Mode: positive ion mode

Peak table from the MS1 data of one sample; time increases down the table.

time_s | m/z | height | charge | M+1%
1046 | 641.587 | 2.2e1 | - | -
1046 | 734.698 | 2.2e1 | - | -
1046 | 136.025 | 1.2e1 | - | -
1046 | 147.933 | 1.2e1 | - | -
1047 | 666.670 | 3.6e1 | - | -
1047 | 577.547 | 3.3e1 | - | -
1047 | 413.263 | 1.9e1 | - | -
1047 | 613.557 | 1.9e1 | - | -
1047 | 539.525 | 2.7e1 | - | -
1047 | 535.500 | 2.5e1 | - | -
1047 | 331.216 | 1.0e1 | - | -
1048 | 536.520 | 3.3e1 | - | -
1048 | 726.703 | 1.5e1 | - | -
1048 | 663.637 | 3.4e1 | - | -
1048 | 627.577 | 2.9e1 | - | -
1048 | 547.498 | 2.4e1 | - | -
1048 | 628.584 | 2.4e1 | - | -
1049 | 635.634 | 3.9e1 | - | -
1049 | 669.637 | 2.5e1 | - | -
1049 | 506.468 | 1.5e1 | - | -
1049 | 359.234 | 1.1e1 | - | -
1049 | 236.968 | 8.8e0 | - | -
1049 | 682.653 | 2.6e1 | - | -
1049 | 528.545 | 1.8e1 | - | -
1049 | 559.514 | 1.3e1 | - | -
1049 | 575.401 | 1.1e1 | - | -
1050 | 619.606 | 3.8e1 | - | -
1050 | 588.543 | 2.7e1 | - | -
1050 | 561.507 | 2.3e1 | - | -
1050 | 721.763 | 1.0e1 | - | -
1050 | 234.973 | 9.1e0 | - | -
1050 | 560.503 | 2.6e1 | - | -
1050 | 506.482 | 1.7e1 | - | -
1050 | 250.178 | 1.1e1 | - | -
1051 | 399.313 | 2.3e1 | - | -
1051 | 532.495 | 1.6e1 | - | -
1051 | 124.086 | 1.3e1 | - | -
1051 | 505.450 | 1.2e1 | - | -
1051 | 486.504 | 1.0e1 | - | -
1051 | 136.023 | 1.0e1 | - | -
1051 | 553.557 | 2.8e1 | - | -
1051 | 628.566 | 2.6e1 | - | -
1051 | 587.529 | 2.1e1 | - | -
1052 | 674.649 | 3.6e1 | - | -
1052 | 568.580 | 3.5e1 | - | -
1052 | 744.687 | 1.7e1 | - | -
1052 | 171.155 | 1.2e1 | - | -
1052 | 562.542 | 3.8e1 | - | -
1052 | 709.671 | 3.2e1 | - | -
1052 | 681.599 | 1.9e1 | - | -
1052 | 533.491 | 1.8e1 | - | -
1052 | 331.207 | 1.3e1 | - | -
1053 | 631.594 | 3.7e1 | - | -
1053 | 665.663 | 3.3e1 | - | -
1053 | 540.555 | 2.6e1 | - | -
1053 | 484.491 | 2.2e1 | - | -
1053 | 588.550 | 3.5e1 | - | -
1053 | 617.574 | 3.3e1 | - | -
1053 | 551.540 | 2.7e1 | - | -
1053 | 668.632 | 2.5e1 | - | -
1053 | 565.560 | 2.4e1 | - | -
1053 | 539.530 | 1.8e1 | - | -
1053 | 508.485 | 1.6e1 | - | -
1053 | 496.494 | 1.5e1 | - | -
1053 | 742.714 | 1.1e1 | - | -
1054 | 579.566 | 2.5e1 | - | -
1054 | 546.511 | 2.5e1 | - | -
1054 | 535.494 | 2.0e1 | - | -
1054 | 495.480 | 1.7e1 | - | -
1054 | 719.694 | 1.5e1 | - | -
1054 | 522.499 | 2.9e1 | - | -
1054 | 524.520 | 2.7e1 | - | -
1054 | 698.681 | 2.2e1 | - | -
1054 | 102.093 | 1.8e1 | - | -
1055 | 615.558 | 3.3e1 | - | -
1055 | 577.536 | 2.8e1 | - | -
1055 | 591.561 | 3.1e1 | - | -
1055 | 147.986 | 1.4e1 | - | -
1056 | 674.658 | 3.7e1 | - | -
1056 | 145.990 | 3.5e1 | - | -
1056 | 542.562 | 1.3e1 | - | -
1056 | 873.740 | 7.4e0 | - | -
1056 | 575.414 | 1.4e1 | - | -
1056 | 147.935 | 1.1e1 | - | -
1057 | 574.526 | 2.4e1 | - | -
1057 | 768.727 | 1.6e1 | - | -
1057 | 683.641 | 2.8e1 | - | -
1057 | 655.600 | 2.6e1 | - | -
1057 | 326.879 | 2.1e1 | - | -
1057 | 512.517 | 1.7e1 | - | -
1057 | 569.494 | 1.3e1 | - | -
1057 | 751.792 | 1.0e1 | - | -
1058 | 593.574 | 3.6e1 | - | -
1058 | 602.562 | 3.4e1 | - | -
1058 | 686.640 | 3.1e1 | - | -
1058 | 701.663 | 1.8e1 | - | -
1058 | 903.762 | 1.2e1 | - | -
1058 | 566.890 | 3.8e1 | - | -
1058 | 565.545 | 2.6e1 | - | -
1058 | 526.539 | 1.9e1 | - | -
1058 | 639.669 | 1.7e1 | - | -
1058 | 741.865 | 1.6e1 | - | -
1058 | 598.816 | 1.0e1 | - | -
1059 | 616.589 | 3.3e1 | - | -
1059 | 659.622 | 3.1e1 | - | -
1059 | 702.868 | 2.8e1 | - | -
1059 | 401.945 | 2.6e1 | - | -
1059 | 697.666 | 2.5e1 | - | -
1059 | 687.638 | 2.6e1 | - | -
1059 | 129.991 | 2.6e1 | - | -
1059 | 654.623 | 2.5e1 | - | -
1059 | 522.488 | 2.3e1 | - | -
1059 | 838.860 | 2.0e1 | - | -
1059 | 102.090 | 1.8e1 | - | -
1060 | 534.498 | 2.1e1 | - | -
1060 | 549.513 | 2.1e1 | - | -
1060 | 747.698 | 1.6e1 | - | -
1060 | 557.480 | 1.1e1 | - | -
1060 | 655.591 | 3.1e1 | - | -
1060 | 512.527 | 2.0e1 | - | -
1061 | 688.660 | 3.8e1 | - | -
1061 | 661.635 | 3.5e1 | - | -
1061 | 537.523 | 2.5e1 | - | -
1061 | 613.549 | 2.5e1 | - | -
1061 | 547.492 | 2.3e1 | - | -
1061 | 645.604 | 3.7e1 | - | -
1061 | 630.598 | 3.6e1 | - | -
1061 | 704.695 | 3.5e1 | - | -
1061 | 562.526 | 3.3e1 | - | -
1061 | 716.690 | 2.9e1 | - | -
1061 | 938.784 | 1.7e1 | - | -
1061 | 813.714 | 1.7e1 | - | -
1062 | 649.645 | 3.6e1 | - | -
1062 | 629.579 | 3.0e1 | - | -
1062 | 538.535 | 3.8e1 | - | -
1062 | 498.902 | 2.9e1 | - | -
1062 | 675.672 | 2.3e1 | - | -
1062 | 449.367 | 7.1e0 | - | -
1063 | 528.547 | 1.6e1 | - | -
1063 | 656.608 | 3.1e1 | - | -
1063 | 567.572 | 2.8e1 | - | -
1063 | 653.605 | 2.7e1 | - | -
1063 | 684.648 | 2.7e1 | - | -
1063 | 495.457 | 1.1e1 | - | -
1064 | 603.553 | 3.5e1 | - | -
1064 | 614.557 | 3.8e1 | 1 | 64
1064 | 706.680 | 3.1e1 | - | -
1064 | 508.496 | 2.1e1 | - | -
1064 | 217.113 | 1.6e1 | - | -
1064 | 544.491 | 1.5e1 | - | -
1064 | 304.981 | 1.5e1 | - | -
1064 | 171.175 | 6.3e0 | - | -
1065 | 631.595 | 3.4e1 | - | -
1065 | 634.895 | 1.3e1 | - | -
1065 | 537.921 | 1.0e1 | - | -
1065 | 579.564 | 3.7e1 | - | -
1065 | 563.527 | 3.3e1 | - | -
1065 | 671.630 | 3.2e1 | - | -
1065 | 413.272 | 2.2e1 | - | -
1066 | 656.595 | 3.2e1 | - | -
1066 | 591.565 | 3.0e1 | - | -
1066 | 536.522 | 2.9e1 | - | -
1066 | 129.988 | 2.8e1 | - | -
1066 | 557.470 | 1.6e1 | - | -
1066 | 742.714 | 1.6e1 | - | -
1067 | 551.536 | 3.4e1 | - | -
1067 | 540.551 | 3.4e1 | - | -
1067 | 588.550 | 3.3e1 | - | -
1067 | 670.626 | 2.9e1 | - | -
1067 | 537.513 | 2.6e1 | - | -
1067 | 643.597 | 2.5e1 | - | -
1067 | 406.335 | 1.3e1 | - | -
1067 | 467.428 | 1.1e1 | - | -
1067 | 693.741 | 1.5e1 | - | -
1067 | 229.144 | 1.3e1 | - | -
1068 | 565.548 | 3.8e1 | - | -
1068 | 651.641 | 3.0e1 | - | -
1068 | 673.618 | 2.7e1 | - | -
1068 | 522.499 | 2.5e1 | - | -
1068 | 654.634 | 3.4e1 | - | -
1068 | 699.644 | 2.2e1 | - | -
1069 | 137.968 | 3.8e1 | - | -
1069 | 422.807 | 3.8e1 | - | -
1069 | 100.116 | 2.9e1 | - | -
1070 | 313.905 | 3.9e1 | - | -
1070 | 158.005 | 3.4e1 | - | -
1070 | 126.970 | 2.4e1 | - | -
1071 | 301.897 | 3.1e1 | - | -
1072 | 110.521 | 2.7e1 | - | -
1072 | 139.472 | 1.4e1 | - | -
1073 | 618.625 | 1.5e1 | - | -
1074 | 236.944 | 8.2e0 | - | -
1074 | 425.776 | 2.6e1 | - | -
1075 | 420.796 | 3.4e1 | - | -
1075 | 160.962 | 1.9e1 | - | -
1075 | 363.800 | 1.8e1 | - | -
1075 | 465.799 | 1.0e1 | - | -
1075 | 109.024 | 1.5e1 | - | -
1076 | 163.995 | 1.9e1 | - | -
1076 | 102.508 | 1.0e1 | - | -
